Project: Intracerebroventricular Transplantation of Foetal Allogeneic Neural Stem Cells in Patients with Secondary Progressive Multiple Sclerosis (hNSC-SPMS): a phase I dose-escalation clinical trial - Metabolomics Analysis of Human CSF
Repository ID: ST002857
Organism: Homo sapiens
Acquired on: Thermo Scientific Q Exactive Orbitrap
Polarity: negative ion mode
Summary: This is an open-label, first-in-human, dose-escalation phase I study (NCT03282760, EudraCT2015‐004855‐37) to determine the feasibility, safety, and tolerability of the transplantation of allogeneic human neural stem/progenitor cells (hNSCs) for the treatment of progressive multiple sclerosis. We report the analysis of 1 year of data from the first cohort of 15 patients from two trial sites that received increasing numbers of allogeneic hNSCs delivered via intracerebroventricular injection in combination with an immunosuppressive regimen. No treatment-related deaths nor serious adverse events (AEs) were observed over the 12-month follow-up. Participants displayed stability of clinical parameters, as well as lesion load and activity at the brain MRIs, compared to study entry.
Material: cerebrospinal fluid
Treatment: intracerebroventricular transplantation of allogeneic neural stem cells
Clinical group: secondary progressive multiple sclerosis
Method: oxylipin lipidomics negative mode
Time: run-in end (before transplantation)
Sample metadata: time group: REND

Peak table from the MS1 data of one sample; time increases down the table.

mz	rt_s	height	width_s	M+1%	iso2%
303.989	252	4.6e4	20	-	-
264.701	252	3.2e4	1	-	-
395.106	252	3.2e4	2	-	-
531.303	252	3.1e4	2	-	-
469.110	252	2.2e4	1	-	-
323.107	252	2.1e5	3	13	36
795.376	252	3.6e4	2	42	-
350.125	252	3.5e4	3	-	-
339.215	252	2.9e4	3	-	-
585.291	252	2.7e4	2	-	-
365.140	253	3.3e5	6	19	4
265.599	253	5.3e4	3	-	-
292.995	253	3.3e4	2	-	-
409.167	253	3.1e4	5	-	-
425.053	253	2.5e5	3	34	54
355.112	253	8.2e4	6	21	40
302.022	253	4.9e4	3	-	-
183.011	253	4.0e4	6	-	-
397.078	253	2.9e4	6	-	-
385.308	253	2.7e4	3	-	-
499.072	253	2.5e5	2	42	57
222.679	253	8.9e4	4	-	-
226.987	253	5.7e4	2	-	-
433.128	253	4.4e4	6	-	-
479.107	253	3.7e4	3	-	-
367.014	253	3.6e4	3	-	-
223.380	253	3.0e4	2	-	-
303.020	253	2.2e4	3	-	-
349.055	254	1.2e5	3	-	-
291.016	254	9.7e4	2	-	-
283.086	254	9.6e4	3	-	-
435.082	254	8.2e4	3	34	-
233.028	254	5.6e4	2	-	-
351.052	254	5.0e4	2	-	-
414.323	254	3.7e4	4	-	-
439.054	254	2.8e4	1	-	-
198.941	254	2.5e4	19	-	-
458.001	254	2.2e4	3	-	-
223.375	254	9.8e4	4	12	-
289.937	254	5.2e4	20	-	-
383.242	254	1.8e5	2	21	-
551.148	254	2.9e4	21	-	-
373.213	255	3.7e4	2	-	-
451.229	255	3.3e4	2	-	-
351.231	255	2.6e4	2	-	-
319.123	255	2.3e4	9	-	-
321.174	255	1.6e5	2	20	-
559.385	255	7.5e4	5	-	-
243.197	255	5.2e4	4	-	-
517.031	255	2.5e4	4	-	-
385.260	256	2.3e4	2	-	-
445.085	256	2.8e5	5	40	25
509.101	256	1.4e5	2	33	25
313.239	256	8.2e4	3	26	-
284.974	256	6.2e4	4	-	-
243.036	256	3.7e4	9	-	-
463.096	256	1.1e5	2	45	27
553.127	256	4.9e4	2	40	-
389.255	256	2.6e4	2	-	-
357.014	257	1.6e5	5	29	18
375.025	257	1.3e5	5	31	22
409.022	257	1.1e5	2	33	53
277.184	257	7.9e4	4	-	-
377.039	257	6.0e4	2	-	-
441.033	257	3.9e4	2	-	-
560.389	257	2.8e4	4	-	-
391.270	257	2.7e4	2	-	-
297.244	257	3.1e5	3	20	-
436.970	257	9.6e4	2	38	-
573.026	257	8.2e4	2	40	33
562.997	257	5.4e4	2	45	64
595.009	257	4.1e4	2	-	-
311.223	257	3.5e4	4	-	-
365.231	257	2.7e4	3	-	-
509.009	257	2.7e4	2	-	-
167.019	258	2.3e5	4	-	-
299.223	258	5.6e4	3	-	-
195.014	258	3.2e4	3	-	-
171.138	258	3.1e4	4	-	-
499.020	258	3.0e4	2	-	-
168.019	258	2.2e4	5	-	-
379.144	258	2.2e4	2	-	-
282.995	258	1.1e5	4	-	-
485.020	258	6.2e4	2	38	58
307.047	258	5.0e4	2	-	-
233.028	258	2.9e4	2	-	-
283.228	258	2.4e4	17	-	-
479.017	259	3.6e4	2	-	-
365.035	259	3.4e4	2	-	-
283.994	259	2.3e4	4	-	-
433.012	259	3.4e4	6	-	-
393.105	259	2.9e4	5	-	-
364.286	259	2.5e4	6	-	-
300.026	260	2.9e5	6	-	-
301.023	260	2.0e5	7	-	-
425.054	260	8.6e4	4	-	-
240.064	260	8.5e4	14	-	-
242.038	260	5.6e4	6	-	-
427.050	260	4.4e4	5	-	-
458.001	260	3.8e4	2	-	-
525.041	260	3.7e4	3	-	-
415.003	260	3.5e4	2	-	-
295.228	260	3.4e4	5	-	-
292.995	260	2.8e4	4	-	-
541.037	260	2.7e4	2	-	-
526.042	260	2.3e4	1	-	-
317.072	260	1.6e5	2	-	-
627.165	260	8.5e4	1	56	-
269.034	260	8.3e4	2	-	-
387.097	260	6.5e4	2	31	-
381.054	260	6.1e4	2	29	30
403.110	260	5.6e4	3	-	-
405.288	260	3.9e4	3	-	-
558.018	260	3.7e4	2	-	-
413.003	260	3.5e4	3	-	-
519.103	260	3.5e4	1	-	-
363.077	260	3.5e4	3	-	-
353.049	260	2.6e4	2	-	-
680.077	260	2.1e4	1	-	-
313.658	260	9.6e4	2	-	-
517.046	260	6.3e4	3	40	55
312.496	260	5.4e4	1	-	-
463.059	261	1.1e5	3	39	29
459.007	261	6.2e4	3	-	-
318.980	261	3.3e4	3	-	-
437.025	261	3.1e4	3	-	-
527.075	261	3.0e4	2	-	-
409.273	261	1.1e5	4	28	34
299.259	261	4.3e4	5	-	-
280.167	261	4.2e4	3	-	-
521.083	262	2.4e5	2	43	27
585.099	262	1.0e5	2	52	28
575.070	262	8.4e4	2	50	68
321.174	262	7.4e4	3	-	-
291.161	262	4.3e4	5	-	-
163.087	262	3.0e4	20	-	-
785.507	262	2.8e4	3	-	-
367.014	262	2.6e4	2	-	-
380.160	262	2.2e4	4	-	-
567.089	262	2.2e4	4	-	-
373.185	262	2.1e4	2	-	-
227.004	262	3.0e4	5	-	-
456.345	262	2.2e4	1	-	-
377.161	262	1.8e5	2	-	-
407.257	262	1.4e5	3	-	-
367.133	262	4.3e4	2	-	-
435.082	263	1.8e5	2	30	-
270.207	263	8.9e4	3	-	-
532.020	263	7.3e4	5	-	-
166.775	263	7.7e4	3	-	-
357.014	264	2.5e5	4	22	-
168.019	264	2.2e5	2	-	-
427.068	264	2.0e5	3	34	-
169.016	264	1.4e5	2	-	-
193.035	264	1.3e5	2	-	-
409.022	264	1.3e5	2	-	-
136.972	264	1.3e5	2	-	-
323.169	264	1.2e5	10	-	-
477.129	264	1.1e5	4	-	-
282.995	264	1.0e5	3	-	-
212.045	264	8.9e4	3	-	-
233.015	264	7.0e4	3	-	-
213.042	264	6.4e4	3	-	-
165.556	264	6.0e4	3	-	-
377.273	264	3.3e5	28	-	-
153.002	264	3.0e5	2	-	-
152.967	264	2.0e5	1	-	-
165.815	264	1.9e5	2	-	-
165.493	264	1.8e5	2	-	-
224.032	264	1.7e5	9	-	-
164.587	264	1.5e5	2	-	-
632.036	264	1.3e5	4	62	-
166.810	264	1.2e5	2	-	-
179.019	264	1.1e5	2	-	-
233.028	264	1.0e5	4	-	-
455.072	264	9.6e4	4	-	-
151.987	264	9.6e4	3	-	-
151.050	264	8.6e4	5	-	-
593.123	264	8.3e4	13	-	-
358.993	264	8.2e4	4	-	-
132.974	264	7.3e4	3	-	-
209.382	264	6.7e4	3	-	-
532.987	264	6.5e4	3	-	-
152.984	264	5.7e4	3	-	-
137.026	264	2.7e5	3	-	-
132.976	264	1.4e5	2	-	-
505.052	264	1.0e5	4	-	-
213.025	264	7.7e4	3	-	-
487.022	265	1.3e5	4	-	-
411.158	265	9.2e4	5	-	-
127.038	265	6.3e4	4	-	-
221.154	265	2.2e5	3	-	-
314.168	265	1.3e5	3	-	-
436.100	265	1.0e5	3	-	-
378.276	265	7.7e4	28	-	-
499.072	265	5.2e4	3	-	-
125.034	265	4.6e4	2	-	-
241.181	265	7.0e4	2	-	-
327.254	265	3.0e5	3	21	-
447.143	265	1.2e5	4	-	-
499.090	265	5.4e4	2	-	-
171.019	265	4.5e4	2	-	-
299.259	265	3.7e4	3	-	-
414.322	265	3.0e4	2	-	-
250.145	266	1.8e5	2	-	-
347.151	266	1.0e5	2	-	-
240.064	266	7.2e4	3	-	-
277.184	266	7.1e4	2	-	-
446.086	266	5.9e4	4	-	-
359.011	266	5.6e4	2	-	-
215.009	266	5.1e4	23	-	-
178.098	266	5.0e4	2	-	-
657.158	266	4.9e4	2	-	-
160.892	266	4.6e4	2	-	-
173.117	266	4.4e4	2	-	-
164.082	266	4.2e4	2	-	-
145.086	266	4.2e4	6	-	-
512.236	266	3.6e4	2	-	-
310.594	266	3.4e4	2	-	-
157.097	266	3.3e4	2	-	-
303.989	266	2.9e4	1	-	-
369.127	266	1.5e5	7	29	45
183.011	266	8.5e4	5	-	-
497.093	266	8.3e4	3	-	-
423.182	266	6.8e4	4	-	-
192.928	266	4.2e4	1	-	-
153.102	266	3.7e4	2	-	-
645.066	266	2.9e5	3	46	35
635.037	266	1.5e5	2	52	76
523.062	266	8.7e4	2	-	-
225.032	266	6.9e4	3	-	-
154.086	266	5.6e4	23	-	-
143.045	266	5.2e4	23	-	-
411.094	266	4.5e4	2	-	-
182.081	266	3.0e4	22	-	-
167.082	266	3.0e4	2	-	-
107.024	267	2.4e4	2	-	-
388.272	267	1.9e5	3	-	-
434.131	267	9.6e4	3	-	-
452.072	268	2.3e5	3	39	-
717.105	268	1.5e5	1	-	-
180.972	268	1.3e5	4	-	-
487.054	268	9.8e4	3	-	-
389.288	268	8.6e4	2	-	-
491.090	268	8.3e4	3	-	-
244.997	268	7.7e4	3	-	-
491.107	268	6.7e4	3	-	-
653.089	268	6.5e4	2	-	-
519.140	268	5.9e4	3	-	-
159.065	268	5.4e4	4	-	-
101.932	268	3.9e4	13	-	-
159.978	268	3.7e4	5	-	-
157.050	268	3.3e4	4	-	-
302.005	268	3.2e4	3	-	-
208.975	268	3.1e5	2	-	-
389.878	268	3.0e5	3	29	-
347.011	268	2.7e5	2	-	-
350.970	268	2.7e5	2	-	-
539.094	268	2.5e5	2	47	-
465.092	268	2.4e5	3	-	-
465.055	268	2.2e5	2	40	-
761.151	268	2.1e5	2	-	-
274.972	268	2.0e5	2	-	-
346.031	268	1.9e5	3	-	-
301.005	268	1.8e5	3	-	-
689.111	268	1.8e5	2	-	-
417.071	268	1.4e5	3	-	-
690.111	268	1.4e5	2	63	-
466.092	268	1.2e5	2	-	-
488.108	268	1.2e5	3	-	-
347.028	268	1.1e5	3	-	-
529.305	268	1.0e5	2	-	-
266.963	268	1.0e5	2	-	-
527.020	268	9.8e4	3	-	-
465.215	268	9.6e4	2	-	-
525.039	268	9.2e4	3	-	-
287.044	268	8.7e4	2	-	-
302.023	268	8.4e4	2	-	-
528.021	268	7.8e4	2	-	-
469.044	268	7.5e4	3	-	-
474.094	268	6.0e4	3	-	-
473.109	268	5.4e4	4	-	-
102.779	268	5.0e4	2	-	-
201.037	268	4.7e4	6	-	-
293.179	268	4.0e4	5	-	-
477.093	268	3.3e5	3	-	-
485.278	268	2.9e5	2	-	-
226.986	268	2.6e5	2	-	-
305.964	268	1.7e5	2	-	-
762.152	268	1.6e5	2	69	-
507.139	268	1.3e5	3	-	-
363.042	268	1.3e5	2	-	-
433.013	268	1.2e5	4	-	-
667.048	268	1.1e5	2	-	-
569.067	268	1.1e5	3	-	-
634.015	268	1.1e5	3	-	-
483.059	268	1.1e5	3	-	-
478.090	268	1.0e5	3	-	-
102.955	268	8.9e4	4	-	-
505.124	268	8.6e4	3	-	-
348.010	268	8.3e4	2	-	-
473.030	268	8.3e4	3	-	-
302.985	268	7.4e4	3	-	-
507.104	268	7.2e4	3	-	-
719.104	268	6.9e4	2	-	-
641.108	268	6.5e4	2	-	-
154.946	268	6.0e4	3	-	-
233.924	268	6.0e4	2	-	-
530.004	268	5.9e4	3	-	-
503.049	268	5.8e4	3	-	-
558.990	268	5.8e4	3	-	-
535.134	268	4.8e4	3	-	-
565.018	268	4.7e4	3	-	-
131.034	268	4.4e4	4	-	-
503.069	269	2.6e5	3	32	-
376.042	269	1.9e5	7	-	-
457.051	269	1.0e5	3	44	-
501.051	269	8.2e4	4	-	-
128.958	269	6.8e4	3	-	-
489.001	269	7.4e4	4	-	-
715.268	269	6.7e4	2	-	-
489.109	269	5.5e4	2	-	-
411.093	269	4.6e4	2	-	-
523.062	269	1.3e5	2	44	-
583.433	269	9.6e4	5	40	-
447.144	269	8.1e4	2	-	-
371.124	269	5.1e4	2	-	-
432.033	269	4.8e4	3	-	-
423.182	270	4.1e4	3	-	-
372.065	270	3.5e4	14	-	-
125.071	270	3.4e4	19	-	-
431.124	270	3.3e4	2	-	-
492.355	270	3.2e4	2	-	-
167.082	270	3.0e4	19	-	-
389.254	270	2.6e4	2	-	-
136.050	270	2.5e4	13	-	-
154.050	270	2.3e4	19	-	-
451.023	270	7.8e4	2	-	-
416.337	270	5.0e4	2	-	-
729.480	270	4.3e4	2	-	-
169.097	270	3.1e4	19	-	-
168.102	270	3.1e4	2	-	-
152.009	270	3.0e4	2	-	-
409.273	270	8.5e4	2	-	-
313.239	270	6.9e4	2	-	-
594.123	270	3.8e4	10	-	-
465.111	270	3.4e4	5	-	-
396.145	270	3.0e4	2	-	-
158.892	270	2.6e4	18	-	-
105.044	270	2.4e4	18	-	-
199.097	270	2.2e4	18	-	-
447.064	271	2.7e5	5	38	22
423.045	271	7.5e4	2	-	-
226.007	271	4.8e4	4	-	-
493.071	271	3.9e4	5	-	-
479.018	271	3.5e4	2	-	-
583.138	271	3.5e4	10	-	-
377.040	271	3.2e4	3	-	-
730.180	271	2.9e4	18	-	-
333.138	271	2.8e4	2	-	-
253.217	271	2.6e4	18	-	-
409.022	271	1.1e5	3	36	58
291.200	271	6.1e4	6	-	-
463.077	271	4.6e4	4	-	-
512.237	271	2.5e4	18	-	-
215.053	271	2.3e4	17	-	-
178.098	271	5.3e4	20	-	-
249.978	271	4.7e4	19	-	-
657.158	271	3.3e4	19	-	-
313.043	271	3.2e4	5	-	-
128.034	271	3.1e4	19	-	-
271.228	272	9.1e4	3	-	-
414.322	272	4.7e4	4	-	-
345.132	272	5.6e4	2	-	-
499.072	272	4.4e4	2	-	-
327.094	272	3.2e4	2	-	-
789.423	272	2.9e4	3	-	-
165.066	272	2.4e4	7	-	-
341.270	273	6.3e4	3	-	-
501.070	273	2.1e4	2	-	-
134.893	273	2.2e4	8	-	-
485.020	274	3.5e4	3	40	56
306.179	274	4.2e4	9	-	-
179.056	274	2.6e4	3	-	-
204.940	274	2.4e4	18	-	-
407.257	274	2.0e5	2	25	29
405.035	274	2.5e4	4	-	-
297.244	275	1.5e5	13	-	-
409.273	275	1.1e5	2	23	32
156.894	275	3.5e4	18	-	-
524.062	275	3.0e4	4	41	-
138.055	275	2.9e4	19	-	-
269.151	275	2.5e4	18	-	-
164.895	275	2.4e4	18	-	-
242.943	275	2.3e4	19	-	-
305.176	276	2.2e5	8	-	-
159.893	276	4.3e4	19	-	-
503.286	276	3.7e4	2	26	-
223.376	276	3.3e4	7	-	-
141.066	276	3.3e4	19	-	-
